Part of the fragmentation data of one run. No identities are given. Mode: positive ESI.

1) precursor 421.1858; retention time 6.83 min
107.086 [24]
269.154 [25]
297.149 [32]
325.144 [29]
339.159 [27]
343.155 [25]
357.170 [38]
385.162 [32]
403.171 [40]
421.190 [100]

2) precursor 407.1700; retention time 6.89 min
311.164 [20]
315.160 [21]
325.180 [24]
343.160 [24]
343.189 [27]
361.162 [24]
371.188 [27]
389.154 [33]
389.204 [25]
407.167 [100]

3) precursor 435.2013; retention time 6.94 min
107.086 [34]
157.102 [33]
161.096 [34]
173.097 [35]
311.165 [43]
325.144 [38]
371.185 [36]
399.178 [54]
417.191 [70]
435.206 [100]

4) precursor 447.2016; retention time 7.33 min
105.070 [16]
119.086 [19]
121.102 [16]
123.080 [14]
157.102 [17]
173.096 [21]
383.186 [20]
411.178 [16]
429.186 [30]
447.207 [100]

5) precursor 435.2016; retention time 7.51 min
93.070 [55]
107.086 [66]
133.101 [49]
157.101 [54]
187.113 [54]
311.165 [65]
339.160 [68]
371.184 [68]
389.197 [53]
417.185 [100]

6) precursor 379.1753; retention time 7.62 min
171.117 [42]
199.112 [32]
255.139 [47]
301.144 [42]
315.159 [51]
315.197 [32]
333.170 [36]
361.162 [66]
362.207 [42]
379.173 [100]

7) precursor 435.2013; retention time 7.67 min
107.086 [29]
119.086 [26]
157.101 [30]
159.117 [26]
171.117 [29]
297.149 [28]
311.164 [30]
339.159 [28]
417.186 [49]
435.208 [100]

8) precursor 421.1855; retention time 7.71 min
95.086 [17]
119.086 [22]
121.101 [18]
157.102 [18]
357.170 [18]
357.207 [18]
385.202 [19]
403.175 [21]
403.221 [21]
421.183 [100]

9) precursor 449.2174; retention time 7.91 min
93.070 [80]
95.085 [73]
109.101 [76]
119.086 [77]
121.102 [75]
131.086 [79]
133.101 [100]
145.101 [79]
171.117 [75]
367.193 [81]

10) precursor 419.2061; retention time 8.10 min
93.070 [56]
107.086 [67]
119.086 [59]
121.101 [53]
157.101 [55]
281.154 [55]
341.177 [72]
355.190 [100]
373.203 [54]
401.195 [87]

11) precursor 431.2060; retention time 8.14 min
95.086 [17]
107.085 [16]
119.086 [15]
121.101 [13]
133.101 [14]
157.101 [14]
385.201 [16]
413.195 [23]
413.236 [17]
431.212 [100]

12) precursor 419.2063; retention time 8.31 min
95.049 [15]
119.086 [20]
135.081 [16]
145.101 [14]
157.102 [15]
159.081 [14]
173.096 [16]
355.190 [17]
401.193 [33]
419.211 [100]

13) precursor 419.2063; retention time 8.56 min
81.070 [13]
121.102 [12]
133.101 [15]
145.101 [13]
323.165 [17]
341.176 [14]
373.202 [14]
383.224 [16]
401.193 [27]
419.212 [100]

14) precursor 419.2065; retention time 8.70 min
107.086 [15]
121.101 [15]
145.102 [14]
159.117 [15]
171.117 [14]
323.165 [14]
355.227 [16]
373.198 [18]
401.233 [17]
419.210 [100]

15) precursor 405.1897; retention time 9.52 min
81.070 [13]
95.086 [12]
119.086 [12]
133.101 [14]
159.117 [13]
309.186 [12]
327.196 [14]
373.161 [26]
387.217 [15]
405.184 [100]

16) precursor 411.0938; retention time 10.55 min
81.070 [7]
83.086 [7]
95.086 [7]
107.086 [6]
109.101 [9]
121.101 [5]
123.080 [7]
135.116 [5]
159.117 [5]
411.094 [100]

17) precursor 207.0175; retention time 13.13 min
115.964 [100]
116.972 [8]
133.975 [46]
138.980 [2]
156.991 [12]
165.113 [2]
165.991 [8]
184.002 [15]

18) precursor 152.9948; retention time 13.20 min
88.004 [16]
88.952 [16]
89.002 [100]
98.007 [47]
100.014 [32]
111.968 [63]
112.018 [43]
117.960 [26]
129.979 [31]
135.970 [15]

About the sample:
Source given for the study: environmental samples
Instrument: Q Exactive
Sample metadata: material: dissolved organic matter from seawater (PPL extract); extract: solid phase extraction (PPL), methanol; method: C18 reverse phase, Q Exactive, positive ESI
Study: Lab ETNP 2017 and 2018
Repository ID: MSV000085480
